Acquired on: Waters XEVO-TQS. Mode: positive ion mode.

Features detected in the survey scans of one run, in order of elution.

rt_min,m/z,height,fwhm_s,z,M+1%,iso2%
2.36,132.149,2.0e6,9,-,-,-
2.37,98.270,4.4e6,104,-,-,-
2.37,113.256,3.1e6,10,-,-,-
2.37,96.733,2.4e6,9,-,-,-
2.37,132.213,2.3e6,5,-,-,-
2.37,134.198,2.0e6,6,-,-,-
2.37,96.861,1.8e6,16,-,-,-
2.39,157.060,4.1e6,32,-,-,-
2.39,144.060,2.8e6,21,-,-,-
2.39,198.750,2.8e6,56,-,-,-
2.39,70.091,2.7e6,12,-,-,-
2.39,160.519,2.6e6,25,-,-,-
2.39,166.026,2.4e6,14,-,-,-
2.39,133.686,2.2e6,16,-,-,-
2.39,163.080,1.8e6,7,-,-,-
2.41,140.730,3.8e6,21,-,-,-
2.41,141.243,2.9e6,14,-,-,-
2.41,143.996,2.8e6,27,-,-,-
2.41,97.566,2.4e6,5,-,-,-
2.41,84.693,2.2e6,4,-,-,-
2.42,142.523,2.9e6,28,-,-,-
2.42,106.084,2.6e6,20,-,-,-
2.42,56.257,1.9e6,7,-,-,-
2.44,87.767,3.7e6,87,-,-,-
2.44,85.333,2.4e6,22,-,-,-
2.46,157.125,3.4e6,6,-,-,-
2.46,105.956,2.4e6,14,-,-,-
2.46,159.878,2.2e6,6,-,-,-
2.46,103.906,2.1e6,8,-,-,-
2.46,99.679,2.0e6,9,-,-,-
2.46,100.256,1.7e6,7,-,-,-
2.47,75.022,2.8e6,10,-,-,-
2.47,55.809,2.6e6,18,-,-,-
2.47,131.700,2.4e6,10,-,-,-
2.47,129.779,2.3e6,12,-,-,-
2.47,144.316,2.2e6,9,-,-,-
2.47,133.814,2.2e6,12,-,-,-
2.47,69.899,2.2e6,7,-,-,-
2.47,170.957,2.1e6,19,-,-,-
2.47,139.193,1.9e6,18,-,-,-
2.47,165.642,1.7e6,8,-,-,-
2.49,138.809,2.8e6,6,-,-,-
2.49,56.129,2.8e6,11,-,-,-
2.49,165.834,2.6e6,7,-,-,-
2.49,144.252,2.4e6,22,-,-,-
2.49,132.725,1.9e6,9,-,-,-
2.51,118.892,3.0e6,15,-,-,-
2.51,200.415,3.0e6,15,-,-,-
2.51,218.793,2.6e6,14,-,-,-
2.51,131.893,2.5e6,12,-,-,-
2.51,138.745,2.3e6,31,-,-,-
2.51,144.509,2.3e6,6,-,-,-
2.51,175.120,2.1e6,13,-,-,-
2.51,130.227,2.1e6,17,-,-,-
2.51,130.932,1.9e6,13,-,-,-
2.52,113.064,2.7e6,21,-,-,-
2.52,183.060,2.7e6,8,-,-,-
2.52,133.942,2.6e6,11,-,-,-
2.52,143.676,2.6e6,13,-,-,-
2.52,96.989,2.2e6,18,-,-,-
2.54,183.188,3.1e6,27,-,-,-
2.54,156.740,2.5e6,9,-,-,-
2.54,170.829,2.2e6,14,-,-,-
2.54,160.134,2.1e6,13,-,-,-
2.56,143.612,3.5e6,43,-,-,-
2.56,88.087,3.5e6,154,-,-,-
2.56,138.937,2.6e6,10,-,-,-
2.56,181.459,2.5e6,9,-,-,-
2.56,148.479,2.3e6,10,-,-,-
2.57,150.464,3.1e6,43,-,-,-
2.57,218.985,2.8e6,36,-,-,-
2.57,84.757,2.8e6,9,-,-,-
2.57,132.789,2.7e6,10,-,-,-
2.57,127.602,2.6e6,8,-,-,-
2.57,219.113,2.6e6,8,-,-,-
2.57,133.750,2.1e6,10,-,-,-
2.57,199.326,2.1e6,7,-,-,-
2.57,182.932,1.8e6,11,-,-,-
2.59,130.163,2.6e6,15,-,-,-
2.59,55.616,2.5e6,14,-,-,-
2.59,218.729,2.0e6,10,-,-,-
2.59,134.902,1.8e6,11,-,-,-
2.59,155.780,1.7e6,11,-,-,-
2.61,218.857,3.4e6,26,-,-,-
2.61,130.996,3.0e6,34,-,-,-
2.61,88.279,2.8e6,6,-,-,-
2.61,85.269,2.7e6,32,-,-,-
2.61,106.148,2.7e6,15,-,-,-
2.61,132.853,2.7e6,17,-,-,-
2.61,177.425,2.5e6,10,-,-,-
2.61,198.686,2.5e6,9,-,-,-
2.62,116.394,3.1e6,22,-,-,-
2.62,143.740,3.0e6,45,-,-,-
2.62,141.243,2.3e6,4,-,-,-
2.62,199.390,2.0e6,7,-,-,-
2.62,120.941,1.9e6,11,-,-,-
2.62,119.148,1.8e6,8,-,-,-
2.64,112.936,3.3e6,63,-,-,-
2.64,138.873,2.9e6,15,-,-,-
2.64,119.084,2.8e6,5,-,-,-
2.64,130.035,2.0e6,9,-,-,-
2.66,180.435,3.5e6,18,-,-,-
2.66,130.740,3.0e6,9,-,-,-
2.66,156.868,2.7e6,37,-,-,-
2.66,97.053,2.2e6,8,-,-,-
2.67,142.587,3.0e6,44,-,-,-
2.67,131.700,2.8e6,12,-,-,-
2.67,157.253,2.5e6,16,-,-,-
2.67,121.582,2.4e6,12,-,-,-
2.67,155.972,1.7e6,8,-,-,-
2.69,156.932,3.2e6,42,-,-,-
2.69,122.350,2.9e6,52,-,-,-
2.71,199.198,3.7e6,12,-,-,-
2.71,131.893,2.5e6,13,-,-,-
2.72,56.065,2.9e6,18,-,-,-
2.72,130.099,2.9e6,12,-,-,-
2.72,115.562,2.4e6,7,-,-,-
2.72,133.686,2.4e6,12,-,-,-
2.72,96.797,2.0e6,6,-,-,-
2.74,159.366,3.3e6,21,-,-,-
2.74,85.141,3.3e6,38,-,-,-
2.74,84.629,3.0e6,48,-,-,-
2.74,87.831,3.0e6,86,-,-,-
2.74,141.243,2.9e6,11,-,-,-
2.74,138.681,2.9e6,6,-,-,-
2.74,139.129,2.8e6,18,-,-,-
2.74,97.630,2.8e6,31,-,-,-
2.74,84.693,2.6e6,16,-,-,-
2.74,103.906,2.6e6,13,-,-,-
2.74,142.459,1.8e6,7,-,-,-
2.74,144.316,1.8e6,6,-,-,-
2.74,162.056,1.7e6,8,-,-,-
2.76,130.804,2.1e6,5,-,-,-
2.77,84.821,3.1e6,44,-,-,-
2.77,119.084,1.8e6,6,-,-,-
2.79,115.754,4.0e6,34,-,-,-
2.79,140.730,3.4e6,22,-,-,-
2.79,143.676,3.1e6,11,-,-,-
2.79,55.873,3.0e6,51,-,-,-
2.79,87.639,2.6e6,17,-,-,-
2.79,145.341,2.5e6,17,-,-,-
2.79,103.970,2.5e6,7,-,-,-
2.79,147.070,2.1e6,6,-,-,-
2.79,159.430,1.8e6,5,-,-,-
2.79,100.320,1.7e6,9,-,-,-
2.81,219.177,2.9e6,21,-,-,-
2.81,165.450,2.7e6,11,-,-,-
2.81,55.681,2.6e6,45,-,-,-
2.81,131.829,2.4e6,20,-,-,-
2.81,218.921,1.9e6,26,-,-,-
2.82,100.192,3.4e6,17,-,-,-
2.82,156.804,3.0e6,41,-,-,-
2.82,160.327,3.0e6,6,-,-,-
2.82,165.770,2.7e6,12,-,-,-
2.82,132.981,2.3e6,11,-,-,-
2.82,112.680,2.1e6,8,-,-,-
2.84,198.942,3.8e6,200,-,-,-
2.84,218.793,3.0e6,22,-,-,-
2.84,129.971,2.7e6,8,-,-,-
2.84,161.543,2.3e6,11,-,-,-
2.84,166.090,2.2e6,8,-,-,-
2.84,105.827,2.1e6,12,-,-,-
2.84,160.262,2.0e6,7,-,-,-
2.86,87.703,3.6e6,12,-,-,-
2.86,116.202,3.6e6,120,-,-,-
2.86,96.797,2.6e6,4,-,-,-
2.86,156.100,2.6e6,7,-,-,-
2.86,199.390,2.6e6,9,-,-,-
2.86,126.129,2.6e6,15,-,-,-
2.86,132.725,2.2e6,7,-,-,-
2.86,69.835,2.1e6,9,-,-,-
2.86,130.740,2.1e6,18,-,-,-
2.86,122.414,2.1e6,7,-,-,-
2.86,219.113,2.0e6,12,-,-,-
2.86,128.755,1.7e6,9,-,-,-
2.86,129.651,1.7e6,6,-,-,-
2.87,219.305,3.9e6,10,-,-,-
2.87,143.228,3.8e6,57,-,-,-
2.87,142.395,3.4e6,92,-,-,-
2.87,278.602,3.4e6,44,-,-,-
2.87,130.035,3.2e6,13,-,-,-
2.87,99.359,3.1e6,34,-,-,-
2.87,156.676,2.6e6,18,-,-,-
2.87,113.000,2.5e6,19,-,-,-
2.87,138.809,2.4e6,29,-,-,-
2.87,166.026,2.3e6,16,-,-,-
2.87,171.277,2.2e6,18,-,-,-
2.87,156.548,2.2e6,12,-,-,-
2.87,61.317,2.2e6,13,-,-,-
2.87,133.942,2.1e6,12,-,-,-
2.87,96.989,1.9e6,8,-,-,-
2.87,139.321,1.7e6,8,-,-,-
2.89,84.885,3.4e6,75,-,-,-
2.89,144.124,3.1e6,20,-,-,-
2.89,199.454,3.0e6,43,-,-,-
2.89,100.256,2.8e6,6,-,-,-
2.89,74.958,2.0e6,8,-,-,-
2.91,55.745,2.6e6,39,-,-,-
2.91,129.779,2.5e6,5,-,-,-
2.91,156.612,2.5e6,20,-,-,-
